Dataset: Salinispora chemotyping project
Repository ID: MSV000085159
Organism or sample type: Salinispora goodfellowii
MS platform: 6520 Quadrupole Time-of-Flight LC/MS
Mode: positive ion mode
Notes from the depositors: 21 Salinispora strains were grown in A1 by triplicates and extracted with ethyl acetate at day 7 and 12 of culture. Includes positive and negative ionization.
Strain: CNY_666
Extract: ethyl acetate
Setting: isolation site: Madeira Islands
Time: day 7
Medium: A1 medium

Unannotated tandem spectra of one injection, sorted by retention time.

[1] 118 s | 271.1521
(165.088,100)
(163.067,18)
(166.090,13)
(214.018,5)
(165.195,5)

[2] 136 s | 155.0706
(137.058,100)
(110.070,99)
(155.068,98)
(127.075,83)

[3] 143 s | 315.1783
(163.073,100)
(239.125,38)
(207.099,18)
(209.105,10)
(177.093,7)
(210.117,6)
(163.126,6)
(164.075,4)

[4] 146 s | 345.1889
(207.098,100)
(163.074,42)
(177.087,30)
(240.127,18)
(178.085,11)
(152.068,10)
(208.100,6)

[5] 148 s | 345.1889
(177.088,100)
(163.070,42)
(207.097,36)
(179.101,22)
(239.125,10)
(177.151,10)
(176.121,8)
(203.253,5)
(177.125,5)
(177.834,4)

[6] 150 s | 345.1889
(207.099,100)
(163.072,83)
(239.125,45)
(163.091,34)
(315.181,29)
(253.140,24)
(177.084,18)
(286.170,15)
(269.135,12)
(177.918,12)
(209.112,10)
(269.258,6)
(177.224,5)
(299.169,5)
(239.167,4)

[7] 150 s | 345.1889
(163.073,100)
(177.087,42)
(209.111,14)
(253.740,7)

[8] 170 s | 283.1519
(177.091,100)
(221.324,5)

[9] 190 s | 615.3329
(177.085,100)
(207.098,87)
(283.151,73)
(315.177,65)
(253.136,58)
(285.170,57)
(269.069,32)
(270.154,20)
(177.124,13)
(316.179,12)
(283.188,10)
(284.151,10)
(568.025,8)
(496.140,8)
(224.274,7)
(388.225,7)
(493.897,6)
(399.690,6)
(285.210,6)
(253.186,6)
(354.275,6)
(395.471,5)

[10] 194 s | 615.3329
(177.088,100)
(207.101,44)
(237.110,27)
(176.168,22)
(429.302,11)
(239.122,11)
(207.146,10)
(563.068,9)
(597.720,8)
(380.252,7)
(529.860,5)
(201.916,5)
(345.987,5)
(177.134,4)

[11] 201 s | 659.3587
(659.352,100)
(597.321,82)
(283.154,67)
(627.326,55)
(207.096,41)
(359.199,41)
(629.333,40)
(345.186,35)
(177.088,25)
(627.391,16)
(628.776,15)
(315.177,14)
(630.344,13)
(598.333,10)
(475.234,9)
(624.209,9)
(325.072,8)
(641.465,8)
(283.193,7)
(346.798,7)
(629.426,5)
(627.737,5)

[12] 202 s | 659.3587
(283.151,100)
(207.100,39)
(597.323,22)
(359.201,20)
(445.210,17)
(253.137,16)
(269.133,16)
(360.205,12)
(345.192,11)
(445.239,10)
(206.928,9)
(476.219,7)
(627.322,5)
(207.136,5)

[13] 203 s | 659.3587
(359.209,100)
(283.148,96)
(627.325,89)
(659.361,84)
(629.343,77)
(345.191,73)
(315.181,68)
(597.317,62)
(207.102,40)
(521.259,38)
(551.270,32)
(598.051,24)
(552.275,22)
(359.239,22)
(315.209,18)
(553.294,15)
(577.360,14)
(475.890,12)
(630.318,12)
(269.133,10)
(475.224,10)
(597.379,9)

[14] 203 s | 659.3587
(283.152,100)
(207.094,97)
(359.201,75)
(239.125,37)
(447.232,30)
(284.150,21)
(597.346,21)
(597.321,19)
(599.627,19)
(312.181,18)
(282.883,15)
(598.320,14)
(360.205,14)
(312.202,10)
(284.297,9)
(207.131,7)
(313.216,6)

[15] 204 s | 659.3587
(163.070,100)
(207.097,69)
(177.088,37)
(163.087,32)
(283.149,30)
(447.224,24)
(162.186,20)
(316.371,6)
(207.176,4)

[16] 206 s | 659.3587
(283.151,100)
(239.121,79)
(207.097,67)
(207.070,63)
(597.352,32)
(475.236,31)
(431.196,31)
(359.205,30)
(521.264,26)
(283.182,25)
(598.324,24)
(208.182,18)
(551.273,18)
(283.281,15)
(239.171,13)
(359.235,12)
(482.815,9)
(460.194,7)
(596.391,7)
(281.796,7)
(239.210,7)
(597.422,6)

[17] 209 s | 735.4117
(703.380,100)
(673.371,94)
(359.201,48)
(329.189,44)
(674.373,44)
(704.393,29)
(173.080,25)
(460.026,23)
(551.270,22)
(207.097,19)
(327.215,15)
(657.346,13)
(567.304,13)
(521.263,12)
(522.254,12)
(283.154,12)
(599.097,11)
(173.215,10)
(239.124,9)
(284.151,9)
(488.190,8)
(703.555,7)

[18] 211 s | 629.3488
(315.180,100)
(283.153,63)
(629.344,36)
(207.100,28)
(283.118,13)
(177.088,11)
(255.150,6)
(316.185,6)
(329.182,4)
(315.346,4)

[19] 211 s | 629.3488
(283.152,100)
(207.100,37)
(315.176,28)
(177.085,15)
(316.174,9)
(284.154,6)
(207.073,4)

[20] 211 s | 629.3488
(177.088,100)
(207.099,76)
(253.142,19)
(208.100,15)
(283.147,6)
(177.153,4)

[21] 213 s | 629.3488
(315.176,100)
(283.155,17)
(316.182,15)
(284.150,12)
(177.088,5)
(207.093,5)

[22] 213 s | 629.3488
(283.153,100)
(207.098,42)
(315.176,12)
(283.195,11)
(178.088,6)
(177.092,6)
(597.320,6)
(315.672,4)

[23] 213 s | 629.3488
(207.099,100)
(177.090,90)
(177.066,13)
(208.100,9)
(178.096,7)
(207.137,6)

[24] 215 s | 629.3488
(177.088,100)
(207.099,87)
(284.152,10)
(205.977,5)
(207.241,5)

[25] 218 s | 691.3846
(283.153,100)
(345.189,71)
(163.071,54)
(315.177,42)
(284.155,32)
(207.098,21)
(177.088,15)
(296.151,14)
(284.171,11)
(189.849,9)
(353.294,8)
(660.328,7)
(597.311,5)
(163.129,5)
(591.128,4)

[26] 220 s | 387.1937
(331.131,100)
(175.014,80)
(332.131,33)
(231.075,12)
(314.115,7)
(231.040,7)
(227.052,7)
(332.167,6)
(101.056,5)
(332.034,4)
(387.195,4)

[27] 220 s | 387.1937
(175.013,100)
(101.060,28)
(128.064,13)
(119.083,13)
(187.010,7)

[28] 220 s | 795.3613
(795.357,100)
(409.181,43)
(409.411,8)

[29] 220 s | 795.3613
(409.177,100)
(795.364,17)
(411.251,11)
(611.985,9)
(409.749,5)
(410.176,4)

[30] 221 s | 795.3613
(409.172,100)
(410.185,36)
(283.143,16)
(790.843,7)
(354.419,5)

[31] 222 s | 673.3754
(283.153,100)
(359.204,25)
(207.099,14)
(284.150,11)
(177.088,11)
(284.830,4)

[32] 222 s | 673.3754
(207.099,100)
(177.089,56)
(283.153,25)

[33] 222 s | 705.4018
(673.373,100)
(359.205,46)
(283.150,38)
(674.378,27)
(674.257,8)
(207.104,7)
(705.393,6)
(359.654,6)
(674.972,6)
(673.915,5)
(674.663,4)

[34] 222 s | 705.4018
(359.204,100)
(283.151,87)
(207.101,69)
(360.202,60)
(674.376,36)
(673.369,34)
(284.158,27)
(329.192,20)
(281.749,9)
(360.882,7)
(360.255,5)
(283.348,5)

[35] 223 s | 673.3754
(673.375,100)
(207.098,36)
(359.202,27)
(283.150,22)
(644.325,9)
(177.087,7)
(284.139,5)
(283.686,4)
(360.204,4)
(670.226,2)
(360.148,2)
(359.839,2)

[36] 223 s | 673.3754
(283.152,100)
(359.203,49)
(207.096,22)
(178.093,20)
(177.085,16)
(284.154,13)
(360.202,12)
(163.067,12)
(360.003,4)

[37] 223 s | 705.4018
(673.373,100)
(359.201,33)
(674.378,23)
(359.137,19)
(207.101,19)
(283.155,15)
(673.700,5)
(329.185,5)
(673.825,4)

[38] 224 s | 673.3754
(673.370,100)
(359.205,47)
(283.152,4)
(284.084,3)
(207.106,3)
(284.159,2)

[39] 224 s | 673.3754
(177.087,100)
(207.099,100)
(283.158,51)
(266.184,12)
(329.186,5)

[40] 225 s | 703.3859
(703.382,100)
(359.205,79)
(283.152,43)
(284.147,7)
(389.214,6)
(627.332,5)
(329.186,5)
(360.207,4)
(207.097,3)
(178.087,3)
(361.166,3)

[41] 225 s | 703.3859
(177.089,100)
(207.098,98)
(253.143,27)
(178.092,18)
(284.149,7)
(177.140,5)
(283.152,5)
(176.142,4)

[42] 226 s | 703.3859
(703.385,100)
(359.203,92)
(673.375,30)
(283.154,29)
(409.168,18)
(284.153,11)
(207.097,7)
(360.089,6)
(359.256,6)
(177.093,5)
(359.884,4)

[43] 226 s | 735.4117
(703.387,100)
(359.205,90)
(673.365,69)
(630.336,44)
(704.386,15)
(703.795,12)
(699.040,9)
(699.086,9)
(283.152,8)
(674.367,8)
(703.814,7)
(661.757,6)
(703.629,6)
(698.590,5)
(703.452,5)
(232.058,5)
(357.104,5)

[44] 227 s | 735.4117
(207.100,100)
(359.200,95)
(283.150,49)
(704.389,33)
(703.402,32)
(359.232,15)
(389.189,15)
(207.136,15)
(357.902,14)

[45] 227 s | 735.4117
(283.149,100)
(177.086,98)
(207.097,76)
(429.182,42)
(283.721,18)
(283.908,14)
(594.553,14)
(207.136,13)
(205.986,12)
(594.584,12)
(207.236,9)
(482.501,5)

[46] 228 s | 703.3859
(359.200,100)
(283.148,59)
(313.163,27)
(329.685,14)
(207.099,14)
(703.382,9)
(177.083,9)
(283.709,8)
(283.185,6)
(360.386,5)
(333.811,4)

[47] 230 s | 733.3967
(733.390,100)
(360.209,33)
(283.137,28)
(359.218,8)
(563.151,8)
(207.096,8)
(360.241,8)
(360.962,7)
(676.772,6)
(183.121,6)
(283.187,4)
(534.307,4)
(342.204,4)
(359.765,3)
(497.199,3)
(343.687,3)
(157.981,2)

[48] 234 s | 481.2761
(207.100,100)
(177.089,54)
(283.151,26)
(329.191,14)
(373.194,14)
(253.136,13)
(401.198,8)
(297.122,7)
(223.124,7)
(239.124,6)
(326.153,6)
(311.161,5)
(283.187,5)
(341.153,4)

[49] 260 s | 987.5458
(207.094,100)
(283.149,30)
(673.359,15)
(313.156,10)
(540.194,10)
(586.055,10)
(359.200,9)
(208.126,9)
(313.173,6)

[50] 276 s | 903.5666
(903.564,100)
(761.751,11)
(638.627,4)
(756.794,3)
(874.705,3)
(216.889,2)
(541.756,2)
(531.904,2)

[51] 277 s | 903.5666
(903.559,100)
(817.462,18)
(494.763,17)
(899.039,8)
(523.185,5)
(176.861,4)
(625.174,4)
(356.912,3)

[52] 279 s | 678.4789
(678.487,100)
(291.234,27)
(235.138,26)
(167.110,23)
(661.460,20)
(535.305,19)
(291.209,18)
(133.082,12)
(299.176,11)
(264.708,11)
(385.214,10)
(335.258,9)
(146.891,9)
(661.736,8)
(536.505,8)
(617.439,7)
(663.655,6)
(300.321,6)
(662.451,5)
(674.349,4)
(291.278,4)
(299.321,4)

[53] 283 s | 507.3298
(507.326,100)
(155.070,17)
(128.042,14)
(142.058,9)
(422.227,8)
(230.104,3)
(504.210,3)
(243.124,2)
(381.970,2)
(155.146,1)

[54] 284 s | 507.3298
(507.329,100)
(381.189,6)
(458.270,3)
(503.945,1)
(504.554,1)
(504.734,1)
(472.972,1)
(120.142,1)

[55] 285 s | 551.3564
(551.358,100)
(200.098,17)
(287.168,11)
(142.059,9)
(171.060,9)
(389.364,1)
(269.817,1)

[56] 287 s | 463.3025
(463.304,100)
(231.096,18)
(453.493,4)

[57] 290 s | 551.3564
(551.353,100)
(358.065,3)
(490.106,2)
(335.382,1)

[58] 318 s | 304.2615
(304.262,100)
(211.105,10)

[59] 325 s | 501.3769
(469.348,100)
(501.378,51)
(393.299,47)
(239.121,27)
(427.261,22)
(209.114,11)
(163.075,10)
(347.173,8)
(354.203,5)
(439.347,4)

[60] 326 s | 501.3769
(163.073,100)
(393.299,90)
(501.377,70)
(239.122,37)
(207.099,36)
(241.065,29)
(352.179,15)
(284.152,13)
(251.125,12)
(223.068,10)
(164.077,7)
(177.087,6)
(498.688,5)
(163.121,5)
(408.308,5)
(283.137,4)
(394.289,4)

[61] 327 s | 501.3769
(469.348,100)
(393.299,55)
(501.378,39)
(470.344,24)
(239.126,13)
(283.152,10)
(315.172,9)
(241.068,7)
(476.536,6)
(284.154,5)
(393.357,5)
(499.733,4)

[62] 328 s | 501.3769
(163.072,100)
(191.104,20)
(177.089,18)
(164.074,10)
(209.113,5)

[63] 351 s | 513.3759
(207.098,100)
(177.086,83)
(253.142,62)
(178.085,54)
(329.193,23)
(483.370,18)
(207.051,17)
(207.972,6)
(178.127,5)
